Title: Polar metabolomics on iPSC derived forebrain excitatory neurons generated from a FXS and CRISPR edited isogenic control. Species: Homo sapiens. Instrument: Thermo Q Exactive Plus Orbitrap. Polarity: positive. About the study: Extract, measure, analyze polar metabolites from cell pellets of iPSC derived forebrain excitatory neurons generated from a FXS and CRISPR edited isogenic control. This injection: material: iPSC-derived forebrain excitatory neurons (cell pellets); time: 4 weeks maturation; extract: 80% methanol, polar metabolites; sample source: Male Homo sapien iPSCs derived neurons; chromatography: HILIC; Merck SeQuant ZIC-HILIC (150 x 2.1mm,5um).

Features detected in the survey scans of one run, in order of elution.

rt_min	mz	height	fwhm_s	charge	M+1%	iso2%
13.02	322.873	2.9e4	12	-	-	-
13.02	176.923	2.9e4	25	-	-	-
13.02	173.129	2.9e4	23	-	-	-
13.02	380.858	2.8e4	43	-	-	-
13.05	714.558	8.2e4	12	-	-	-
13.05	714.474	5.1e4	17	-	-	-
13.07	300.891	5.6e4	107	-	-	-
13.07	354.866	3.2e4	17	-	-	-
13.07	149.013	3.0e4	19	-	-	-
13.07	105.954	2.9e4	25	-	-	-
13.07	211.200	2.9e4	25	-	-	-
13.07	340.884	2.7e4	14	-	-	-
13.07	118.069	2.2e4	13	-	-	-
13.10	134.081	2.8e4	159	-	-	-
13.10	140.070	2.5e4	25	-	-	-
13.12	114.092	4.6e5	14	-	-	-
13.12	382.865	4.1e4	93	-	-	-
13.12	241.179	2.7e4	14	-	-	-
13.12	242.999	2.4e4	20	-	-	-
13.12	236.995	2.3e4	9	-	-	-
13.15	74.095	1.0e5	19	-	-	-
13.15	118.082	7.5e4	45	-	-	-
13.15	779.608	6.4e4	9	-	-	-
13.15	779.700	4.6e4	23	-	-	-
13.15	203.184	3.5e4	14	-	-	-
13.15	715.058	3.2e4	17	-	-	-
13.15	202.108	3.2e4	20	-	-	-
13.15	87.100	2.8e4	43	-	-	-
13.15	142.026	2.5e4	39	-	-	-
13.15	326.280	2.5e4	14	-	-	-
13.15	116.127	2.5e4	71	-	-	-
13.17	175.125	1.1e5	20	-	-	-
13.17	162.112	3.9e4	78	-	-	-
13.17	133.105	3.0e4	25	-	-	-
13.17	232.169	2.6e4	30	-	-	-
13.19	317.059	6.1e4	26	-	-	-
13.19	175.142	4.2e4	14	-	-	-
13.19	175.098	3.7e4	22	-	-	-
13.19	85.051	2.7e4	10	-	-	-
13.19	97.084	2.1e4	26	-	-	-
13.19	160.116	2.1e4	14	-	-	-
13.19	212.165	2.1e4	12	-	-	-
13.19	437.018	2.0e4	12	-	-	-
13.22	157.108	5.9e4	26	-	-	-
13.22	175.131	5.1e4	23	-	-	-
13.22	300.983	4.8e4	81	-	-	-
13.22	283.165	3.0e4	10	-	-	-
13.24	100.112	4.8e5	17	-	-	-
13.24	70.066	2.8e5	17	-	-	-
13.24	175.129	5.5e4	20	-	-	-
13.24	166.097	3.2e4	25	-	-	-
13.24	398.265	3.2e4	62	-	-	-
13.24	156.150	2.8e4	30	-	-	-
13.24	238.115	2.5e4	19	-	-	-
13.24	197.129	2.5e4	17	-	-	-
13.27	139.018	4.6e5	61	1	6	-
13.27	130.098	2.7e5	28	-	-	-
13.27	386.206	2.4e5	17	1	18	-
13.27	115.123	2.3e5	14	-	-	-
13.27	219.109	1.7e5	20	-	-	-
13.27	204.171	9.1e4	57	-	-	-
13.27	219.083	8.3e4	22	-	-	-
13.27	183.113	2.6e4	10	-	-	-
13.29	197.101	3.0e5	23	1	12	-
13.29	158.092	3.0e5	25	-	-	-
13.29	134.081	2.4e4	13	-	-	-
13.29	333.024	2.1e4	14	-	-	-
13.29	235.080	2.0e4	9	-	-	-
13.29	187.144	1.9e4	12	-	-	-
13.31	83.050	2.1e4	23	-	-	-
13.34	176.116	3.3e5	26	1	9	-
13.34	254.092	3.1e4	19	-	-	-
13.34	106.051	2.8e4	13	-	-	-
13.34	175.193	2.7e4	17	-	-	-
13.34	113.060	2.6e4	25	-	-	-
13.34	180.138	2.4e4	28	-	-	-
13.36	179.090	4.2e4	23	-	-	-
13.36	114.103	3.6e4	30	-	-	-
13.36	295.078	3.5e4	17	-	-	-
13.36	87.045	3.0e4	45	-	-	-
13.36	235.180	2.4e4	10	-	-	-
13.36	196.133	2.3e4	42	-	-	-
13.39	239.106	3.3e4	16	-	-	-
13.39	175.138	3.2e4	13	-	-	-
13.39	175.144	3.0e4	9	-	-	-
13.39	322.873	2.9e4	26	-	-	-
13.39	143.118	2.8e4	9	-	-	-
13.39	167.107	2.4e4	16	-	-	-
13.39	122.060	2.3e4	20	-	-	-
13.39	240.171	1.9e4	30	-	-	-
13.41	179.154	5.1e4	43	-	-	-
13.41	128.144	3.2e4	20	-	-	-
13.41	107.061	3.0e4	52	-	-	-
13.41	195.138	2.6e4	29	-	-	-
13.41	108.081	2.0e4	22	-	-	-
13.41	229.235	2.0e4	12	-	-	-
13.44	149.013	3.1e4	51	-	-	-
13.44	200.201	2.6e4	20	-	-	-
13.44	177.126	2.6e4	17	-	-	-
13.44	149.082	2.1e4	13	-	-	-
